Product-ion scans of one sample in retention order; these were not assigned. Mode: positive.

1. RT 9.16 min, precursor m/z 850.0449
HIGH, over 25%:
808.004 / 850.046
MID, 5 to 25%:
181.957 / 245.939 / 360.929 / 486.775 / 563.967 / 675.982 / 758.257 / 810.004

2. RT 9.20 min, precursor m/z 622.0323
HIGH, over 25%:
622.028
MID, 5 to 25%:
305.007 / 369.160 / 379.749 / 413.989 / 468.853 / 475.996 / 542.942 / 619.362 / 619.431

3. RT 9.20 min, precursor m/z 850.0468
HIGH, over 25%:
808.005 / 808.999 / 850.055
MID, 5 to 25%:
132.991 / 145.025 / 359.951 / 471.966 / 543.950 / 563.969 / 807.954

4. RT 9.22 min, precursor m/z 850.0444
HIGH, over 25%:
808.006 / 850.041
MID, 5 to 25%:
83.017 / 233.922 / 281.030 / 543.723 / 572.629 / 583.972 / 675.990 / 809.014

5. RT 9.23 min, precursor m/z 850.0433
HIGH, over 25%:
675.972 / 807.998 / 850.048
MID, 5 to 25%:
135.001 / 262.101 / 379.904 / 411.920 / 718.644 / 771.406 / 809.011

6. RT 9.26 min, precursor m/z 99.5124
HIGH, over 25%:
76.934 / 77.999 / 78.998 / 87.003 / 92.946 / 96.010 / 97.009

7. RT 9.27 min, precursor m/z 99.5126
HIGH, over 25%:
74.927 / 78.000 / 78.997 / 87.005 / 88.005 / 96.011 / 97.009 / 97.028 / 98.011

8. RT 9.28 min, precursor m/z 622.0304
HIGH, over 25%:
622.030
MID, 5 to 25%:
243.953 / 247.954 / 269.935 / 308.884 / 335.220 / 347.977 / 415.981 / 467.726 / 540.011

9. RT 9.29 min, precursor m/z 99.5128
HIGH, over 25%:
88.004 / 97.010
MID, 5 to 25%:
77.998 / 89.953 / 96.010

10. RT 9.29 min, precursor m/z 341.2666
HIGH, over 25%:
341.265
MID, 5 to 25%:
136.008 / 251.938 / 257.250 / 280.921 / 288.872 / 289.166 / 300.898 / 327.266 / 339.251

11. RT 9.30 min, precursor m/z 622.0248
HIGH, over 25%:
622.028
MID, 5 to 25%:
245.943 / 265.957 / 311.266 / 448.811 / 540.000 / 558.016 / 573.357 / 602.514 / 619.433

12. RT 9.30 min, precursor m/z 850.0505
HIGH, over 25%:
808.000 / 850.046
MID, 5 to 25%:
164.963 / 369.009 / 543.969 / 563.956 / 568.750 / 675.337 / 808.916 / 809.994

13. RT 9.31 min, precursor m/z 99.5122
HIGH, over 25%:
78.998 / 86.984 / 87.004 / 88.003 / 88.020 / 90.023 / 90.946 / 96.008 / 97.009 / 98.004

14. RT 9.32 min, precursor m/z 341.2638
HIGH, over 25%:
341.266
MID, 5 to 25%:
117.034 / 205.011 / 265.126 / 279.234 / 295.176 / 310.862 / 316.857 / 339.111 / 339.295

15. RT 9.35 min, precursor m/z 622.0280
HIGH, over 25%:
622.028
MID, 5 to 25%:
245.936 / 287.909 / 415.834 / 540.001 / 540.284 / 558.009 / 619.357 / 619.423 / 620.458

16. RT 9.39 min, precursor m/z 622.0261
HIGH, over 25%:
622.033
MID, 5 to 25%:
277.200 / 388.826 / 408.759 / 412.998 / 419.005 / 542.792 / 619.363 / 619.441 / 620.403

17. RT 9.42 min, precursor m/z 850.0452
HIGH, over 25%:
807.996 / 808.990 / 850.051
MID, 5 to 25%:
431.944 / 563.961 / 675.981 / 676.985 / 695.984 / 700.224 / 807.430

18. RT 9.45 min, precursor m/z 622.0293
HIGH, over 25%:
622.028
MID, 5 to 25%:
185.951 / 267.830 / 289.948 / 394.976 / 468.867 / 475.998 / 530.298 / 572.775 / 619.448

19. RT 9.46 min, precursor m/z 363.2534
HIGH, over 25%:
363.250
MID, 5 to 25%:
184.889 / 206.922 / 260.012 / 284.825 / 303.143 / 319.159 / 351.746 / 361.188 / 361.241

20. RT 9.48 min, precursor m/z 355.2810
HIGH, over 25%:
331.300 / 355.283
MID, 5 to 25%:
118.000 / 135.086 / 159.114 / 163.146 / 203.964 / 288.925 / 314.821 / 331.895

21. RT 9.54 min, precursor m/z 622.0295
HIGH, over 25%:
619.435 / 620.442 / 622.029
MID, 5 to 25%:
351.965 / 486.859 / 499.148 / 502.832 / 575.371 / 619.361 / 620.357

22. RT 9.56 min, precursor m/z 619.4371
HIGH, over 25%:
619.440
LOW, up to 5%:
90.978 / 203.178 / 226.028 / 331.782 / 394.930 / 499.852 / 515.792 / 577.006 / 599.761

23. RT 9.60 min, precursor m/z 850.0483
HIGH, over 25%:
808.005 / 850.045
MID, 5 to 25%:
221.953 / 229.951 / 287.947 / 314.853 / 526.688 / 675.967 / 787.271 / 796.065

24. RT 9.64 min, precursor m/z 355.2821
HIGH, over 25%:
355.281
MID, 5 to 25%:
80.949 / 111.084 / 221.008 / 292.844 / 302.364 / 313.291 / 320.869 / 331.304 / 351.197

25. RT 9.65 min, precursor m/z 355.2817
HIGH, over 25%:
331.304 / 355.280
MID, 5 to 25%:
98.982 / 129.077 / 135.081 / 141.107 / 326.904 / 331.206 / 335.211 / 353.214

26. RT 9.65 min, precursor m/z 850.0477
HIGH, over 25%:
808.003 / 850.051
MID, 5 to 25%:
143.054 / 199.994 / 220.864 / 388.300 / 540.668 / 603.624 / 675.992 / 809.002

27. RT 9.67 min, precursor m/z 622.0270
HIGH, over 25%:
622.026
MID, 5 to 25%:
227.930 / 325.030 / 413.973 / 455.972 / 520.751 / 539.996 / 619.398 / 619.442 / 620.387

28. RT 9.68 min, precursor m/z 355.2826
HIGH, over 25%:
355.281
MID, 5 to 25%:
80.950 / 98.976 / 117.075 / 121.068 / 180.979 / 259.204 / 313.298 / 315.815 / 331.307

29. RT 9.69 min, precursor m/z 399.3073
HIGH, over 25%:
399.307
MID, 5 to 25%:
83.022 / 116.997 / 133.997 / 245.162 / 248.824 / 276.972 / 315.816 / 327.279 / 378.885

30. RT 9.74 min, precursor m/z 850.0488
HIGH, over 25%:
319.937 / 807.988 / 850.043
MID, 5 to 25%:
693.997 / 805.554 / 807.881 / 808.981 / 846.490 / 846.549 / 846.594

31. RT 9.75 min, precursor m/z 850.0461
HIGH, over 25%:
87.046 / 805.542 / 808.002 / 809.004 / 846.582 / 847.579 / 850.053
MID, 5 to 25%:
83.019 / 313.201 / 806.538

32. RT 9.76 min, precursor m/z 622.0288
HIGH, over 25%:
622.028
MID, 5 to 25%:
111.003 / 245.934 / 252.971 / 335.234 / 427.205 / 455.967 / 538.658 / 558.031 / 619.371

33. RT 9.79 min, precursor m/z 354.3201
HIGH, over 25%:
331.299 / 354.322
MID, 5 to 25%:
82.944 / 113.027 / 129.081 / 131.084 / 166.878 / 284.899 / 311.945 / 350.919

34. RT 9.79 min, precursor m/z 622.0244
HIGH, over 25%:
622.028
MID, 5 to 25%:
193.026 / 353.033 / 389.920 / 408.977 / 536.885 / 540.022 / 598.290 / 619.442 / 620.367

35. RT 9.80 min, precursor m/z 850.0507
HIGH, over 25%:
254.974 / 808.000 / 809.015 / 846.581 / 847.579 / 850.048
MID, 5 to 25%:
411.951 / 805.532 / 806.528 / 815.054

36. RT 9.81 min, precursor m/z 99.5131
HIGH, over 25%:
88.002 / 97.009
MID, 5 to 25%:
87.958 / 88.024 / 92.950 / 96.009

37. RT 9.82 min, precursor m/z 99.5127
HIGH, over 25%:
97.010
MID, 5 to 25%:
88.004 / 90.950 / 97.992 / 98.011

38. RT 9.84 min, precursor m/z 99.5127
HIGH, over 25%:
88.005 / 88.026 / 97.010
MID, 5 to 25%:
74.938 / 78.998 / 87.003 / 92.947 / 96.011

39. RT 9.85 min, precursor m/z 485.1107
HIGH, over 25%:
485.114
MID, 5 to 25%:
176.979 / 198.222 / 216.039 / 224.074 / 226.044 / 258.959 / 284.815 / 294.945 / 462.047

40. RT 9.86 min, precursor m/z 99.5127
HIGH, over 25%:
97.010 / 98.006
MID, 5 to 25%:
83.083 / 88.002 / 88.026 / 89.006 / 96.011 / 97.030

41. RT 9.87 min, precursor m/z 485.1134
HIGH, over 25%:
485.111
MID, 5 to 25%:
223.064 / 225.965 / 296.937 / 315.944 / 318.257 / 351.897 / 374.096 / 426.831 / 471.873

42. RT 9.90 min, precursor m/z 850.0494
HIGH, over 25%:
808.000 / 850.048
MID, 5 to 25%:
165.998 / 168.078 / 319.935 / 531.216 / 675.986 / 711.646 / 723.781 / 808.974

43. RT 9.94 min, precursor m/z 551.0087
HIGH, over 25%:
115.965 / 186.091 / 247.932 / 371.876 / 527.957 / 528.001 / 529.488 / 536.996 / 537.992 / 539.498

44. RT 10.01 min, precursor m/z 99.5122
HIGH, over 25%:
88.006 / 97.010
MID, 5 to 25%:
87.004 / 92.947 / 94.872 / 96.057 / 96.968 / 97.043 / 97.090

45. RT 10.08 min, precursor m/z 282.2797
HIGH, over 25%:
282.276
MID, 5 to 25%:
85.063 / 97.067 / 123.116 / 125.093 / 135.115 / 174.897 / 217.807 / 259.897 / 261.894

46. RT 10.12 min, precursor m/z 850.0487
HIGH, over 25%:
185.951 / 675.990 / 807.997 / 808.999 / 850.049
MID, 5 to 25%:
312.143 / 396.154 / 469.188 / 711.542 / 847.575

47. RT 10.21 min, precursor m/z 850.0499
HIGH, over 25%:
808.003 / 850.047
MID, 5 to 25%:
175.135 / 178.040 / 340.944 / 467.703 / 510.005 / 676.001 / 809.013 / 846.877

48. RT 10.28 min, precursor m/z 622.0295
HIGH, over 25%:
622.033
MID, 5 to 25%:
208.969 / 270.944 / 360.260 / 416.693 / 455.987 / 462.791 / 548.690 / 619.361 / 620.369

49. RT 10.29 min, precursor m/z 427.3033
HIGH, over 25%:
427.301
MID, 5 to 25%:
284.806 / 310.861 / 328.816 / 343.819 / 362.855 / 362.986 / 386.847 / 391.706 / 407.405

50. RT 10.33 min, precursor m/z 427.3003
HIGH, over 25%:
427.305
MID, 5 to 25%:
117.967 / 165.130 / 309.980 / 336.817 / 362.854 / 378.825 / 384.729 / 401.845 / 425.353

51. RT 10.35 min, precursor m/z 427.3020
HIGH, over 25%:
427.300
MID, 5 to 25%:
133.975 / 207.024 / 311.819 / 341.705 / 361.819 / 379.219 / 386.221 / 425.290 / 425.371

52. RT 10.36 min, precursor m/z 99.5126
HIGH, over 25%:
88.004 / 97.009
MID, 5 to 25%:
77.017 / 83.997 / 89.953 / 94.941 / 96.008 / 98.000

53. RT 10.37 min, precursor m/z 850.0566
HIGH, over 25%:
808.004 / 850.056
MID, 5 to 25%:
184.073 / 247.932 / 439.993 / 451.965 / 471.982 / 655.958 / 675.997 / 808.985

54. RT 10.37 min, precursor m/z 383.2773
HIGH, over 25%:
383.277
MID, 5 to 25%:
119.935 / 228.933 / 258.919 / 260.226 / 306.928 / 338.843 / 359.296 / 359.406 / 380.733

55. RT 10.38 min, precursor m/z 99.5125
HIGH, over 25%:
97.010
MID, 5 to 25%:
86.019 / 86.996 / 88.005 / 98.007
LOW, up to 5%:
79.997

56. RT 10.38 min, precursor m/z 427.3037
HIGH, over 25%:
425.292 / 427.302
MID, 5 to 25%:
159.827 / 361.784 / 365.302 / 367.394 / 370.326 / 381.351 / 384.749 / 425.243

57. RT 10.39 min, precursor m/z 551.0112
HIGH, over 25%:
117.963 / 167.979 / 283.173 / 312.290 / 509.756 / 526.490 / 527.996 / 531.292 / 536.994 / 537.976

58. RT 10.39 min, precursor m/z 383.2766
HIGH, over 25%:
383.278
MID, 5 to 25%:
83.025 / 159.853 / 164.884 / 189.012 / 206.932 / 296.862 / 338.343 / 356.818 / 358.355

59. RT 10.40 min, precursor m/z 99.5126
HIGH, over 25%:
88.006 / 97.009 / 98.007
MID, 5 to 25%:
88.063

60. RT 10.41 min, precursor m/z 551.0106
HIGH, over 25%:
95.010 / 105.070 / 221.944 / 321.928 / 326.849 / 386.803 / 527.993 / 535.345 / 537.000 / 537.982

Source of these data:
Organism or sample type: Mus musculus
Mass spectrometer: Bruker impact HD (Q-TOF)
Sample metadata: time: embryonic day 17.5; material: urine
Title: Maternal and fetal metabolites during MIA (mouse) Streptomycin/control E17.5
